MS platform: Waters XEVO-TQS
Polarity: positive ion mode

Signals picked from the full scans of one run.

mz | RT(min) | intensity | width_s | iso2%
801.007 | 5.29 | 1.2e7 | 24 | -
800.495 | 5.29 | 1.1e7 | 50 | -
542.158 | 5.31 | 1.1e7 | 39 | -
542.478 | 5.31 | 1.1e7 | 26 | -
800.175 | 5.33 | 1.3e7 | 128 | -
751.018 | 5.33 | 1.1e7 | 16 | -
832.818 | 5.33 | 9.0e6 | 7 | -
460.415 | 5.34 | 9.4e6 | 6 | -
402.419 | 5.34 | 9.4e6 | 7 | -
542.542 | 5.36 | 1.1e7 | 42 | -
162.225 | 5.36 | 1.1e7 | 10 | -
800.559 | 5.40 | 1.1e7 | 39 | -
578.260 | 5.42 | 1.1e7 | 18 | -
832.562 | 5.42 | 9.4e6 | 21 | -
800.111 | 5.45 | 1.4e7 | 186 | -
800.303 | 5.45 | 1.1e7 | 19 | -
420.663 | 5.45 | 1.1e7 | 4 | -
800.623 | 5.45 | 1.1e7 | 20 | -
710.118 | 5.45 | 9.6e6 | 13 | -
356.521 | 5.45 | 9.5e6 | 12 | -
421.176 | 5.47 | 1.3e7 | 4 | -
420.919 | 5.47 | 1.3e7 | 5 | -
420.855 | 5.47 | 1.2e7 | 4 | -
420.727 | 5.47 | 1.1e7 | 4 | -
760.939 | 5.47 | 1.1e7 | 22 | -
420.983 | 5.47 | 1.1e7 | 5 | -
757.355 | 5.47 | 1.0e7 | 18 | -
421.047 | 5.49 | 1.3e7 | 5 | -
832.434 | 5.49 | 1.1e7 | 14 | -
760.683 | 5.49 | 1.1e7 | 11 | -
832.498 | 5.49 | 9.3e6 | 16 | -
357.033 | 5.50 | 1.2e7 | 26 | -
356.457 | 5.50 | 9.0e6 | 13 | -
798.319 | 5.52 | 1.1e7 | 20 | -
832.946 | 5.52 | 1.0e7 | 18 | -
144.619 | 5.52 | 1.0e7 | 4 | -
831.666 | 5.54 | 1.2e7 | 25 | -
832.242 | 5.54 | 1.1e7 | 21 | -
622.170 | 5.54 | 1.1e7 | 14 | -
760.875 | 5.54 | 1.0e7 | 31 | -
144.747 | 5.56 | 1.2e7 | 23 | -
144.683 | 5.56 | 1.1e7 | 21 | -
358.313 | 5.57 | 1.4e7 | 202 | -
356.585 | 5.57 | 1.2e7 | 26 | -
800.751 | 5.57 | 1.1e7 | 62 | -
487.877 | 5.57 | 1.1e7 | 13 | -
542.414 | 5.59 | 1.2e7 | 105 | -
402.419 | 5.59 | 1.1e7 | 21 | -
831.602 | 5.59 | 9.7e6 | 14 | -
401.907 | 5.59 | 9.5e6 | 16 | -
761.003 | 5.61 | 1.2e7 | 16 | -
139.561 | 5.61 | 1.1e7 | 19 | -
542.030 | 5.61 | 1.1e7 | 23 | -
359.146 | 5.61 | 9.6e6 | 12 | -
832.370 | 5.63 | 1.1e7 | 21 | -
832.818 | 5.63 | 1.1e7 | 11 | -
420.983 | 5.63 | 1.1e7 | 4 | -
750.698 | 5.63 | 1.0e7 | 15 | -
516.234 | 5.63 | 9.8e6 | 12 | -
578.388 | 5.64 | 1.0e7 | 5 | -
750.890 | 5.66 | 1.1e7 | 13 | -
570.259 | 5.66 | 1.0e7 | 7 | -
490.181 | 5.66 | 9.4e6 | 7 | -
542.094 | 5.68 | 1.1e7 | 67 | -
161.713 | 5.68 | 1.1e7 | 8 | -
800.879 | 5.70 | 1.2e7 | 58 | -
709.990 | 5.70 | 1.1e7 | 14 | -
542.158 | 5.70 | 1.0e7 | 11 | -
401.971 | 5.70 | 1.0e7 | 11 | -
577.876 | 5.70 | 1.0e7 | 18 | -
252.813 | 5.71 | 1.3e7 | 22 | -
800.367 | 5.71 | 1.0e7 | 5 | -
460.031 | 5.71 | 9.2e6 | 7 | -
460.095 | 5.71 | 9.1e6 | 18 | -
760.619 | 5.75 | 1.1e7 | 58 | -
798.319 | 5.77 | 1.1e7 | 10 | -
251.149 | 5.77 | 1.1e7 | 16 | -
609.497 | 5.77 | 9.6e6 | 6 | -
516.426 | 5.79 | 1.1e7 | 8 | -
750.954 | 5.80 | 9.0e6 | 6 | -
516.234 | 5.82 | 1.1e7 | 17 | -
516.298 | 5.82 | 1.1e7 | 18 | -
357.097 | 5.82 | 9.8e6 | 13 | -
542.478 | 5.82 | 9.6e6 | 10 | -
685.539 | 5.84 | 1.6e7 | 223 | -
240.522 | 5.84 | 1.3e7 | 99 | -
542.222 | 5.84 | 1.2e7 | 29 | -
757.355 | 5.84 | 1.1e7 | 13 | -
489.989 | 5.84 | 9.9e6 | 5 | -
800.495 | 5.86 | 1.1e7 | 12 | -
362.794 | 5.87 | 9.0e6 | 7 | -
799.087 | 5.89 | 1.8e7 | 270 | -
401.971 | 5.89 | 1.2e7 | 8 | -
533.901 | 5.89 | 1.1e7 | 10 | -
356.521 | 5.89 | 1.0e7 | 6 | -
710.182 | 5.89 | 9.9e6 | 6 | -
252.621 | 5.89 | 9.9e6 | 8 | -
402.355 | 5.91 | 1.1e7 | 60 | -
534.413 | 5.91 | 1.1e7 | 24 | -
750.826 | 5.91 | 1.1e7 | 10 | -
